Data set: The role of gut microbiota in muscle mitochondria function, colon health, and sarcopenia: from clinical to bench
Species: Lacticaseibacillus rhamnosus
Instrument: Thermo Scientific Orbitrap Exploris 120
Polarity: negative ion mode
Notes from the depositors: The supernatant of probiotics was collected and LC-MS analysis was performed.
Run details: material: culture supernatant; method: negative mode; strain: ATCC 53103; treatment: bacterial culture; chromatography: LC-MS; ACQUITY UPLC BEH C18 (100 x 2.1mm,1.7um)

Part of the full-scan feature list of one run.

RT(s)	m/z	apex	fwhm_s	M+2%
86	394.1	1.5e6	7	-
86	302.1	2.6e8	5	-
86	304.1	8.3e7	5	-
86	166.0	1.8e7	4	5
86	152.0	1.4e7	5	6
86	194.0	2.0e6	5	-
88	112.1	9.6e6	4	-
88	329.1	1.8e6	5	-
88	245.1	1.5e6	5	-
88	135.0	2.4e7	7	-
88	249.1	1.0e7	6	-
88	533.2	9.0e6	4	4
88	402.1	4.8e6	3	-
88	503.2	3.6e6	3	-
88	188.1	3.3e6	10	-
88	378.1	1.7e6	3	-
88	306.1	1.7e6	5	-
89	326.1	6.9e7	5	2
89	266.1	4.2e7	5	-
89	134.0	3.1e7	5	-
89	309.1	1.3e7	5	-
89	414.1	4.7e6	5	-
89	356.1	2.1e6	5	-
89	198.1	1.7e6	5	-
90	87.0	5.0e6	17	-
90	131.1	1.9e6	9	-
90	459.2	8.9e6	5	-
90	370.1	1.6e6	5	-
91	494.1	1.9e6	6	-
92	192.1	5.1e7	6	-
92	285.1	7.1e6	6	-
92	257.1	3.6e6	11	-
92	263.1	1.9e6	7	-
94	227.0	1.1e7	6	-
95	201.1	2.2e6	6	-
96	202.1	1.9e7	7	-
96	241.1	3.4e6	7	-
96	287.1	2.2e6	8	-
96	75.0	6.4e6	6	-
96	117.0	2.4e6	7	-
97	206.1	1.9e7	6	-
97	143.0	2.2e6	5	-
98	169.1	1.3e7	5	-
98	199.1	4.1e6	5	-
99	283.1	3.6e6	6	-
99	141.0	1.8e6	39	-
100	196.1	5.4e6	6	-
102	133.1	5.1e7	9	-
102	103.0	2.6e6	11	-
102	233.1	1.5e7	5	-
102	243.1	4.9e6	7	-
102	220.1	3.9e6	5	-
102	257.1	2.5e6	5	-
102	164.1	1.9e6	5	-
103	161.0	1.5e7	7	-
103	341.1	2.5e6	8	6
104	254.1	1.8e6	7	-
105	181.1	4.7e7	7	-
105	218.1	2.4e6	6	-
106	140.0	3.0e6	5	-
106	163.0	2.1e6	7	-
106	114.1	1.9e6	7	-
106	129.0	1.4e7	4	-
106	275.1	1.7e6	5	-
106	250.1	1.6e6	5	-
107	290.1	3.4e6	5	-
108	259.1	7.0e6	5	6
108	361.1	3.5e6	8	-
108	144.0	2.8e6	11	-
108	100.0	2.3e6	11	-
108	309.1	2.0e6	5	-
108	463.1	1.6e6	6	-
108	158.1	3.1e7	7	-
108	182.0	6.7e6	9	-
108	101.0	5.1e6	10	-
109	367.1	1.7e6	7	-
110	338.1	3.6e6	6	-
110	281.1	1.7e6	7	-
110	192.0	3.3e6	7	-
110	215.0	2.7e6	7	-
110	131.0	1.7e6	8	-
111	183.1	8.9e6	5	-
111	188.1	5.2e6	7	-
111	179.1	5.2e6	7	-
111	71.0	3.3e6	9	-
111	299.1	2.6e6	5	-
112	231.1	3.3e6	5	-
112	176.0	2.3e6	5	-
112	172.1	4.1e7	5	-
112	352.2	4.8e6	5	5
112	359.1	1.6e6	6	-
113	226.1	2.0e7	5	2
113	249.1	6.0e6	5	-
113	130.1	4.9e6	6	-
114	357.1	3.8e6	6	-
114	440.1	2.7e6	4	-
114	459.1	2.6e6	7	5
115	296.1	4.8e6	5	-
115	365.1	2.0e6	5	-
116	177.0	2.7e7	9	-
116	170.1	2.0e7	4	-
116	153.0	1.6e6	4	-
116	89.0	4.3e7	11	-
116	98.0	7.9e6	21	-
116	115.0	4.1e6	28	-
116	190.1	3.2e6	5	-
117	377.1	4.1e6	7	-
117	355.1	3.6e6	8	-
117	184.1	3.3e6	5	-
119	207.1	5.9e6	4	-
120	229.2	8.0e6	5	-
126	151.0	8.6e6	4	-
126	144.1	3.3e6	7	3
126	226.1	2.2e6	5	-
127	267.1	2.7e7	2	-
127	158.1	2.1e6	8	-
128	267.1	4.5e7	3	-
128	535.2	7.2e6	3	5
130	89.0	4.8e8	3	-
131	221.0	1.7e6	3	-
133	71.0	1.9e6	5	-
133	193.1	1.7e6	3	-
135	221.0	4.5e6	9	-
136	402.1	3.9e6	3	-
137	122.0	2.8e6	3	-
137	229.1	2.2e6	4	-
137	332.1	1.6e6	2	-
138	201.0	4.4e6	13	-
139	89.0	2.2e9	7	1
139	241.1	1.2e7	3	-
139	87.0	5.6e6	11	-
139	293.0	4.0e6	7	-
139	71.0	3.5e6	9	-
139	179.1	2.3e6	6	-
139	215.1	1.7e6	6	-
139	259.1	1.6e6	6	-
139	187.0	1.1e8	7	1
139	186.0	2.7e7	7	-
141	298.1	3.1e6	3	-
141	227.1	4.3e6	5	-
141	105.0	4.2e6	3	-
143	147.1	3.1e7	3	-
143	245.1	7.9e6	4	-
143	244.1	2.0e6	3	-
144	243.1	4.5e6	3	-
145	242.1	3.9e6	4	-
145	261.1	2.2e6	3	-
145	286.2	1.6e6	3	-
146	231.1	6.8e6	3	-
146	391.2	3.7e6	7	3
147	156.1	2.4e6	3	-
147	210.1	2.3e6	4	-
150	227.1	1.7e7	3	-
150	177.0	4.5e6	8	-
150	455.2	4.3e6	3	-
150	241.1	2.2e6	3	-
150	405.2	2.1e6	3	-
150	275.1	1.8e6	4	-
151	478.2	2.0e6	3	-
153	116.0	5.2e6	3	-
153	428.1	1.9e6	5	3
154	190.1	3.5e6	6	-
154	215.1	2.9e6	3	-
155	119.0	1.4e7	6	-
155	217.1	2.3e6	3	-
156	213.1	7.5e6	3	-
156	607.3	3.4e6	3	-
156	245.1	1.9e6	3	-
157	164.1	3.1e8	3	-
157	147.0	2.4e7	3	-
157	344.1	1.4e7	3	3
157	188.1	9.5e6	3	-
157	179.1	7.6e6	3	-
157	193.0	4.1e6	3	-
157	385.2	3.8e6	3	-
157	174.1	3.5e6	5	-
157	302.2	2.9e6	3	-
157	277.1	2.3e6	3	-
157	351.1	1.9e6	3	-
157	180.1	1.8e6	9	-
157	377.2	6.2e6	5	-
157	231.1	5.0e6	3	5
157	367.1	4.2e6	3	-
157	300.1	2.8e6	3	-
157	313.1	1.6e6	3	13
158	110.0	1.8e6	3	-
159	488.3	4.2e6	4	-
159	203.1	8.0e7	3	-
159	282.1	1.5e7	3	2
159	769.3	5.1e6	3	-
159	295.1	3.3e6	3	-
159	407.2	2.4e6	3	-
159	565.2	2.1e6	3	-
159	322.1	2.0e6	3	27
159	383.2	2.0e6	6	-
159	486.2	1.6e6	3	-
160	130.1	3.9e8	3	-
160	494.3	1.6e7	3	4
160	215.1	5.0e6	3	-
160	133.1	3.8e6	3	-
160	310.2	3.4e6	3	-
160	637.4	3.3e6	3	-
160	252.1	3.2e6	3	-
160	158.1	1.8e6	3	-
160	374.1	1.7e6	3	-
161	221.1	3.5e6	3	-
161	173.0	3.1e6	3	-
161	339.2	2.9e6	3	-
161	201.1	2.7e6	3	-
161	241.1	2.5e6	3	-
161	286.1	1.6e6	3	-
161	187.1	2.1e7	3	-
161	217.1	1.4e7	3	-
161	176.1	6.8e6	4	-
161	163.1	3.1e6	7	-
161	332.2	2.3e6	3	-
161	159.0	1.8e6	3	-
161	146.0	1.7e6	3	-
162	75.0	7.5e6	4	-
162	298.1	2.2e6	5	-
163	225.1	8.7e6	3	-
163	161.0	2.3e6	13	-
165	328.0	3.8e6	3	-
165	247.1	2.3e6	3	-
165	160.1	1.3e7	3	-
165	153.0	2.5e6	4	-
166	119.0	3.3e7	5	1
166	227.1	6.4e6	3	-
166	437.2	2.2e6	2	-
167	130.1	2.0e8	3	-
167	218.1	4.9e7	3	1
167	179.1	7.3e6	3	-
167	310.2	6.8e6	3	4
167	217.1	6.4e6	3	-
167	193.0	4.7e6	5	-
167	88.0	2.8e6	4	-
167	282.1	2.5e6	3	-
167	528.3	2.3e6	5	7
167	307.1	1.7e6	5	12
168	211.1	1.1e7	3	-
168	391.1	1.7e6	3	13
169	146.0	1.1e7	4	-
171	650.4	3.1e6	3	-
171	305.0	6.5e6	3	-
172	200.1	2.7e6	5	-
173	102.0	3.0e6	6	-
175	187.1	1.5e7	3	-
175	172.1	6.5e6	3	-
175	425.2	5.9e6	4	-
175	201.1	5.0e6	3	-
175	353.2	3.7e6	3	-
175	341.1	2.8e6	3	-
175	227.1	2.1e6	8	-
175	240.1	1.9e6	5	-
175	253.1	1.3e7	3	2
175	318.2	7.4e6	7	-
175	176.1	4.3e6	3	-
175	144.0	2.4e6	9	-
176	393.2	2.1e7	6	4
176	113.0	1.9e7	9	-
176	213.1	1.8e7	3	-
176	269.1	1.5e7	8	-
176	119.0	1.5e7	9	-
176	390.2	1.1e7	3	-
176	143.0	8.2e6	9	-
176	210.1	8.2e6	3	-
176	284.1	7.0e6	3	18
176	215.0	5.5e6	7	-
176	149.0	3.4e6	9	-
176	239.1	3.4e6	9	-
176	291.1	2.8e6	3	-
176	541.3	1.7e6	3	-
176	645.3	1.6e6	3	-
177	367.1	2.3e7	9	-
177	71.0	2.1e7	9	5
177	101.0	1.6e7	10	-
177	244.1	7.5e6	7	-
177	157.0	6.4e6	3	-
177	366.1	6.0e6	9	-
177	363.2	5.1e6	7	-
177	131.0	3.9e6	10	-
177	203.1	3.7e6	7	-
177	85.0	3.1e6	10	-
177	222.1	2.0e6	10	-
177	652.4	2.0e6	5	-
177	160.1	2.5e7	3	-
177	225.1	1.6e7	3	-
177	329.2	9.0e6	3	-
177	236.1	3.6e6	3	-
177	181.1	2.7e6	5	-
177	118.1	2.2e6	3	-
177	674.4	2.1e6	3	-
177	424.2	1.9e6	3	-
177	261.1	1.7e6	3	-
177	340.1	1.6e6	4	-
177	433.2	1.5e6	5	-
178	124.0	7.9e7	3	5
178	304.1	4.8e6	6	-
178	405.2	2.5e6	4	-
178	470.3	2.1e6	3	14
179	173.1	6.2e6	7	-
179	199.1	2.3e7	3	-
179	170.0	1.1e7	9	-
179	379.1	4.2e6	3	16
179	262.1	2.6e6	3	-
180	298.1	1.8e7	3	-
180	274.1	1.2e7	3	-
180	595.3	7.6e6	3	-
180	288.2	7.5e6	7	-
180	364.2	4.8e6	3	-
180	235.1	4.6e6	3	-
180	547.2	4.1e6	7	-
180	478.2	4.0e6	3	-
180	385.2	2.4e6	6	22
180	188.1	2.4e6	8	-
180	345.2	2.2e6	3	-
180	696.4	2.1e6	5	-
180	314.2	1.8e6	6	-
180	690.3	1.7e6	3	-
181	116.1	1.1e8	3	-
181	179.1	6.0e7	9	-
181	296.1	5.4e7	3	-
181	177.0	1.1e7	5	-
181	267.1	1.1e7	3	-
181	161.0	9.9e6	10	-
181	217.1	7.8e6	3	-
181	87.0	6.0e6	8	-
181	187.1	4.3e6	3	-
181	375.2	2.4e6	4	-
181	257.1	2.2e6	5	-
181	185.1	2.0e6	5	-
181	315.2	1.7e6	4	-
181	247.1	1.5e6	3	-
181	360.1	4.2e7	3	2
181	146.0	9.3e6	4	-
181	326.1	9.1e6	3	24
181	164.1	5.8e6	4	-
181	349.2	5.0e6	4	-
181	258.1	4.5e6	3	-
181	236.1	3.6e6	3	-
181	260.0	3.6e6	4	-
181	285.1	1.7e6	4	-
182	180.1	2.7e7	3	-
182	105.0	2.0e7	3	-
182	341.2	4.9e6	3	-
183	128.0	3.8e8	3	-
183	308.1	2.7e8	3	2
183	347.1	1.8e6	3	-
183	462.0	1.6e6	3	-
183	226.0	3.5e6	3	-
185	252.1	3.0e6	3	-
185	173.1	2.2e6	3	-
186	157.0	1.3e8	4	8
186	352.9	3.0e7	3	22
186	450.9	2.4e7	3	30
186	212.0	1.4e7	3	17
186	548.9	1.3e7	3	-
186	255.0	1.1e7	4	-
186	646.9	7.9e6	3	-
186	550.9	4.4e6	3	14
186	408.0	4.1e6	3	21
186	506.0	3.7e6	3	26
186	648.9	3.6e6	3	21
186	744.9	3.6e6	3	-
186	603.9	2.6e6	3	-
186	746.9	1.8e6	3	20
186	842.8	1.8e6	3	-
186	701.9	1.8e6	3	-
187	114.1	1.9e7	3	-
188	254.1	2.1e6	3	-
189	156.1	6.3e6	3	-
189	412.2	3.2e6	3	-
189	594.3	1.8e6	3	-
189	253.1	1.8e6	3	-
189	135.0	1.1e7	4	1
189	269.1	3.0e6	3	-
189	149.0	2.8e6	5	-
189	239.1	1.8e6	3	-
190	241.1	6.6e6	3	-
190	185.1	4.2e6	3	-
191	292.1	3.1e6	6	-
191	258.1	1.7e6	3	-
191	202.1	1.6e6	9	-
192	428.2	1.5e6	4	-
193	173.1	2.5e6	3	12
193	363.1	2.0e6	3	-
193	523.3	1.7e6	5	5
193	303.1	1.6e6	3	-
195	304.0	1.9e6	3	-
195	344.0	3.4e6	3	-
195	215.1	2.7e6	5	-
197	171.0	4.6e6	3	-
197	489.2	1.6e6	3	17
198	185.1	5.6e6	3	-
199	554.3	2.0e6	3	-
199	244.1	1.9e6	4	-
199	200.1	1.6e6	5	-
199	256.1	1.6e6	3	-
200	149.0	6.7e6	3	1
202	764.9	2.3e6	3	-
